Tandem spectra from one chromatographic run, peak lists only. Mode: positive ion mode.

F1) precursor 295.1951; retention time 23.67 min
295.1937 → 100
277.1454 → 58
263.1743 → 22
217.1502 → 15
259.2581 → 9
249.2321 → 8
278.2227 → 6
195.1641 → 6
235.1746 → 5
267.1958 → 4
237.1787 → 4
251.1404 → 3
207.0667 → 3
253.1888 → 3
185.0322 → 3
228.8168 → 3
209.1719 → 3
276.2553 → 3
183.1235 → 2
221.2401 → 2
191.0734 → 2
197.1234 → 2
231.2003 → 2
181.1673 → 2
239.2894 → 2
238.0443 → 2
241.2990 → 2
177.0190 → 1
167.1227 → 1
91.0840 → 1
174.8923 → 1
199.1135 → 1
165.1762 → 1
115.0862 → 1

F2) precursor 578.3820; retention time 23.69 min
183.9629 → 100
560.3873 → 8
561.3834 → 5
458.2763 → 4
456.2948 → 4
360.2339 → 4
442.4135 → 3
239.2019 → 3
559.6141 → 3
321.9908 → 2
321.2096 → 2
265.2231 → 2
532.2980 → 2

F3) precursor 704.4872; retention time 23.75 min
184.0799 → 100
685.9684 → 13
695.0003 → 11
662.2814 → 9
519.5118 → 6
679.2160 → 6
645.4917 → 5
644.2855 → 5
660.7099 → 5
687.5350 → 4
686.5851 → 4
672.5633 → 4
620.4995 → 4
542.5527 → 3
652.7181 → 3
547.9866 → 3
608.2972 → 3
440.3682 → 3
683.1937 → 3
504.2946 → 3
658.9137 → 3
696.3958 → 2
642.5402 → 2
623.8828 → 2
649.5495 → 2
508.0212 → 2
510.4091 → 2
448.3842 → 2
280.2845 → 2

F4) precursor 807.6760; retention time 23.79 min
748.5698 → 100
789.5105 → 51
624.6466 → 26
709.5483 → 22
720.5616 → 22
790.4933 → 15
747.5835 → 14
791.8789 → 13
551.8902 → 11
779.4050 → 9
763.7213 → 9
719.6031 → 8
721.4916 → 8
706.1398 → 8
801.0763 → 8
736.5383 → 8
551.0774 → 8
622.8076 → 8
764.5116 → 7
771.5969 → 7
743.2876 → 6
589.3303 → 6
544.1740 → 6
623.7384 → 6
734.4006 → 6
761.5238 → 6
653.3049 → 6
533.3209 → 6
502.3120 → 5
687.6024 → 5
749.6193 → 5
618.5455 → 5
780.6359 → 5
722.7261 → 5
493.3195 → 5
604.6431 → 5

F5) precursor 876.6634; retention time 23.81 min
859.6259 → 100
301.1373 → 20
817.6383 → 7
858.5210 → 6
302.1561 → 5
357.2987 → 5
635.4458 → 4
313.2763 → 3
815.6411 → 3
789.5320 → 3
309.2098 → 2

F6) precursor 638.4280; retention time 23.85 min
583.2470 → 100
184.0728 → 44
527.1869 → 37
380.3163 → 25
526.1866 → 19
185.0771 → 18
186.0771 → 16
582.2450 → 16
117.0695 → 11
395.0901 → 6
171.1036 → 6
301.2208 → 5
481.0305 → 5
119.9395 → 5
224.2034 → 5
266.8690 → 5
385.9235 → 5
128.9010 → 4

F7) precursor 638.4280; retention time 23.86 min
583.3266 → 100
380.3051 → 18
582.2410 → 17
621.3536 → 9
184.0421 → 6
383.1607 → 5
439.3818 → 3
527.3777 → 3
579.4602 → 2

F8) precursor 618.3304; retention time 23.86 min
618.3284 → 100
229.1430 → 28
562.2903 → 15
219.1731 → 10
602.3442 → 7
109.1005 → 7
155.1063 → 6
513.2700 → 5
184.0731 → 5
286.2889 → 5
217.9065 → 5
233.0126 → 4
220.2335 → 4
139.1019 → 4
221.7654 → 4
321.1595 → 3

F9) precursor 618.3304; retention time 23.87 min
618.3381 → 100
600.3804 → 24
591.4730 → 14
558.4835 → 13
603.4496 → 12
506.4353 → 11
562.3990 → 11
605.1270 → 11
392.2229 → 9
513.4843 → 8
595.2383 → 7
360.3224 → 7
598.9550 → 6
436.2442 → 6
193.1022 → 5
607.1479 → 4
589.1255 → 4
207.1003 → 4
233.1856 → 3
462.2409 → 3
534.0046 → 3
561.0288 → 3

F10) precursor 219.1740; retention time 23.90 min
203.1387 → 100
201.0877 → 25
149.0168 → 16
176.9526 → 9
163.0835 → 4

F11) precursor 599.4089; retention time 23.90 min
220.1776 → 100
219.1743 → 91
221.1807 → 40
475.3754 → 19
344.1535 → 6
343.1513 → 5
146.9820 → 5
425.3209 → 3
163.1120 → 3
186.9605 → 2
164.1155 → 2
452.3382 → 2

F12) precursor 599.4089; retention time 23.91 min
475.5030 → 100
543.2719 → 22
580.7742 → 7
582.3978 → 6
476.6512 → 5
576.1995 → 5
586.1448 → 5
581.4350 → 5
557.3490 → 4
528.2059 → 4
343.2604 → 4
578.6799 → 3
553.5555 → 3
265.2578 → 3
412.4393 → 3
591.0430 → 3
544.1595 → 2
527.1072 → 2

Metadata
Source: Homo sapiens
MS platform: LTQ Orbitrap Velos
Strain: Calu-3
Material: cultured lung cells, lipid extract
Method: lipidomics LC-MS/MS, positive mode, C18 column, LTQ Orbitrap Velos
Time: 0 h
Treatment: mock infection
Extract: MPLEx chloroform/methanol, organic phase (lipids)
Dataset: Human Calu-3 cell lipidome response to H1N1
